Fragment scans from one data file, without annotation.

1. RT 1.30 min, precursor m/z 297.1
209.1|100.0; 297.1|80.8; 237.1|34.6; 187.1|33.1; 217.2|14.8; 255.1|12.7; 237.0|7.0; 217.0|6.0
74.2|6.0; 56.4|5.7; 88.9|5.4; 99.9|5.3

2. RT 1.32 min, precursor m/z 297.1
209.1|100.0; 187.1|34.9; 237.1|31.3; 220.0|21.9; 282.0|17.4; 108.0|16.9; 227.2|16.0; 107.3|15.8
53.1|14.1

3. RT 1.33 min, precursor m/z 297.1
187.1|100.0; 220.0|82.9; 205.5|72.1; 69.9|65.6; 117.5|61.4; 64.5|56.7; 83.0|55.2; 51.2|53.1

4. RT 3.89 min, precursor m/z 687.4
525.3|100.0; 185.0|74.0; 220.0|15.4; 52.4|14.0; 214.4|13.6; 575.8|12.9; 186.9|12.9; 348.8|11.9
298.8|11.8; 308.2|11.1; 256.2|10.9; 334.7|10.7

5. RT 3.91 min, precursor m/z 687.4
525.3|100.0; 185.0|70.1; 220.0|10.0; 490.4|9.5; 683.4|8.1; 58.4|7.8; 160.8|7.2; 53.6|6.9

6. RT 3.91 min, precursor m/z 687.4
220.0|100.0; 92.2|73.9; 604.5|71.4; 233.4|66.7; 121.5|64.9; 215.4|62.6; 169.7|62.5; 66.1|61.9
211.5|61.8; 134.1|61.0; 114.1|60.7; 78.8|59.7; 220.0|59.4; 201.3|59.0; 298.8|58.5; 66.6|58.3
84.0|57.0; 206.1|57.0; 117.4|56.5; 57.4|55.3

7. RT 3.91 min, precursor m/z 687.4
525.3|100.0; 687.4|81.6; 185.0|24.3; 58.4|3.0; 525.2|2.0

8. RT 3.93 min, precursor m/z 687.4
525.3|100.0; 185.0|78.9; 220.0|20.6; 248.4|16.4; 246.1|15.9; 368.3|15.5; 64.5|15.5; 163.7|14.0
278.2|13.6; 236.0|13.5

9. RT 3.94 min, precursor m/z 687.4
150.5|100.0; 220.0|98.3; 138.1|93.7; 127.8|92.2; 648.1|89.4; 121.0|87.6; 498.4|86.4; 501.3|85.9
54.8|84.2; 60.1|77.6

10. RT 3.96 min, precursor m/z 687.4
220.0|100.0; 243.2|59.9; 208.3|53.7; 525.3|53.2; 94.0|50.6; 513.5|50.1; 78.1|48.3; 68.8|47.8

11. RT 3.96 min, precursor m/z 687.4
220.0|100.0; 202.8|72.7; 91.5|66.9; 169.7|66.2; 336.7|62.2; 187.1|62.0; 202.4|60.7; 74.7|59.8
58.6|59.7; 63.0|57.0

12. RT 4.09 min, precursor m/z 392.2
152.0|100.0; 263.2|97.7; 170.0|71.6; 276.1|42.6; 330.2|30.3; 220.0|29.8; 312.2|29.0; 144.1|28.0
145.3|22.2; 281.2|22.1; 262.8|20.9; 96.3|20.4; 365.5|20.4; 63.9|20.4; 251.5|20.3; 61.7|19.8
121.1|19.8; 79.0|19.6; 69.8|19.0; 76.3|18.1; 216.0|17.4; 59.6|17.3; 112.4|16.9

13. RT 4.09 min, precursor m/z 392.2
144.1|100.0; 162.1|54.9; 220.0|33.1; 99.8|29.2; 122.4|27.4; 50.8|25.7; 89.7|25.2; 53.7|24.6
76.6|24.5; 75.7|24.3; 83.4|22.8; 63.1|22.4

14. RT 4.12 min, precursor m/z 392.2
220.0|100.0; 127.4|67.2; 74.8|66.3; 254.2|65.7; 323.9|63.8; 54.2|61.9; 241.5|61.8; 251.2|59.9
185.8|58.8; 87.9|58.6; 94.1|57.1; 67.1|56.4

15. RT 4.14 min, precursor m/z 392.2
220.0|100.0; 195.6|75.0; 170.0|73.9; 66.6|71.5; 217.6|71.4; 63.5|68.7; 120.1|64.8; 51.8|58.5

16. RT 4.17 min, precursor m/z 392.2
392.2|100.0; 216.0|52.2; 216.0|18.0; 152.0|16.8; 263.2|14.8; 170.0|14.0; 57.7|10.8; 152.7|10.2
325.0|9.3; 82.1|9.2; 251.8|9.1; 328.6|9.1

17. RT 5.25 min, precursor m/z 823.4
246.1|100.0; 248.1|52.4; 220.0|52.0; 362.2|30.3; 540.0|28.5; 293.1|27.8; 464.8|27.8; 158.7|26.7
394.8|26.0; 602.4|25.5; 103.4|25.4; 138.0|25.4; 451.0|25.2; 66.5|24.5; 66.5|24.0; 236.6|23.8
60.9|23.4; 61.0|22.7; 60.1|21.9

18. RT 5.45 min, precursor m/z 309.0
220.0|100.0; 89.9|85.6; 54.1|67.6; 72.0|63.3; 70.4|61.6; 170.7|61.4; 59.3|60.2; 92.4|59.0
92.8|52.8; 59.4|51.7

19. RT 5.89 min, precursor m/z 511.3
511.3|100.0; 395.3|3.3; 56.8|3.0; 56.8|1.4; 127.8|1.1; 511.5|0.8; 127.8|0.6

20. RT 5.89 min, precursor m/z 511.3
511.3|100.0; 220.0|15.2; 220.0|15.1; 128.5|14.7; 64.9|14.5; 60.3|14.2; 99.3|12.7; 51.8|12.2
158.5|11.5

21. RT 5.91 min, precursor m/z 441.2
216.1|100.0; 201.1|41.5; 215.2|2.9; 186.1|2.1

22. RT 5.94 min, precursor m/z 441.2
216.1|100.0; 201.1|8.2; 213.1|2.6

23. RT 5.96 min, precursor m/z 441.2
216.1|100.0; 201.1|40.2; 295.2|2.2; 121.8|2.1; 213.1|2.1; 216.1|2.0

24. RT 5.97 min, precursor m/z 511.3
511.3|100.0; 395.3|3.1; 56.8|2.4; 56.8|1.3; 127.8|0.8; 220.0|0.6; 172.8|0.5; 127.8|0.5

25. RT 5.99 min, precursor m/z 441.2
227.6|100.0; 220.0|98.3; 145.3|92.5; 63.1|89.7; 68.6|87.5; 98.4|83.8; 93.2|80.2; 61.4|78.6

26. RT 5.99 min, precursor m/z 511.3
511.3|100.0; 56.8|2.8; 395.3|1.4; 220.0|1.4; 127.8|1.3; 56.8|1.0; 400.1|1.0

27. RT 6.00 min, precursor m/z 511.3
511.3|100.0; 56.8|2.7; 220.0|0.8; 127.8|0.8; 142.8|0.6; 127.8|0.5; 209.3|0.5; 116.9|0.5

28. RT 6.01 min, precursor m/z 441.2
216.1|100.0; 201.1|44.6; 216.5|28.4; 100.8|7.2; 348.8|7.2; 69.2|6.8; 147.6|6.8; 88.9|6.7
54.4|5.9

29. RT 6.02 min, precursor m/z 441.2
216.5|100.0; 300.3|23.0; 332.1|21.8; 415.8|21.3; 131.6|21.1; 297.1|19.7; 76.4|18.8; 93.2|18.6
119.0|18.0

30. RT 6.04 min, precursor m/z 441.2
216.1|100.0; 201.1|53.5; 220.0|18.7; 159.3|17.3; 234.3|13.5; 78.7|12.9; 59.0|12.2; 100.0|12.2
64.0|11.4; 57.1|10.6

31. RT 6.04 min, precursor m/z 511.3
511.3|100.0; 215.6|4.9; 56.8|2.0; 215.6|1.3; 304.3|1.1; 391.2|1.0

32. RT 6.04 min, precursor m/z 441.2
216.1|100.0; 220.0|6.4; 201.1|5.3; 62.5|3.2; 156.7|3.1; 94.7|2.8; 66.3|2.8; 73.4|2.7

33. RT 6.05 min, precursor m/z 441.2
216.1|100.0; 201.1|28.3; 220.0|28.1; 135.9|22.9; 169.4|20.0; 140.5|18.7; 108.9|18.4; 341.6|17.6
239.7|17.1; 61.4|16.1

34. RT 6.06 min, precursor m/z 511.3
220.0|100.0; 144.6|58.9; 55.7|53.9; 455.6|53.7; 186.7|51.4; 53.1|50.3; 123.2|48.3; 74.3|48.2
120.5|47.4; 102.7|44.2

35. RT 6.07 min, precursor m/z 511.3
511.3|100.0; 215.6|11.5; 304.3|2.9; 56.8|2.5; 451.8|2.1; 168.4|2.0; 163.4|2.0; 326.6|1.9
85.6|1.9; 92.8|1.8; 112.1|1.8; 233.5|1.6

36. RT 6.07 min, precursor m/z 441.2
216.1|100.0; 57.8|22.9; 220.0|22.6; 220.0|21.5; 185.7|20.6; 201.1|20.3; 126.9|19.8; 101.9|19.7
214.3|18.0; 276.0|17.6; 111.8|17.5; 94.3|16.5

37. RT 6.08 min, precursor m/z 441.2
216.1|100.0; 220.0|8.6; 216.1|7.9; 266.0|5.5; 53.2|4.9; 302.1|4.8; 274.8|4.3; 73.1|4.2

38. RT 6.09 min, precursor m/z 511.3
511.3|100.0; 220.0|4.4; 64.9|3.7; 119.6|3.6; 348.7|3.6; 103.3|3.5; 469.6|3.5; 76.9|3.3
271.5|3.2; 139.4|3.1; 56.5|2.9; 55.2|2.9

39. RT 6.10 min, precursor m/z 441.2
299.5|100.0; 220.0|94.6; 98.4|93.0; 156.3|86.5; 215.6|83.9; 149.1|82.0; 104.0|77.1; 71.7|76.6
157.2|74.9; 85.1|73.4

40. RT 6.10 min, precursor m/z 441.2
220.0|100.0; 216.1|85.4; 181.9|62.3; 89.9|60.3; 85.0|55.4; 372.5|54.5; 70.5|53.2; 146.4|53.1
141.0|48.1; 121.2|47.5
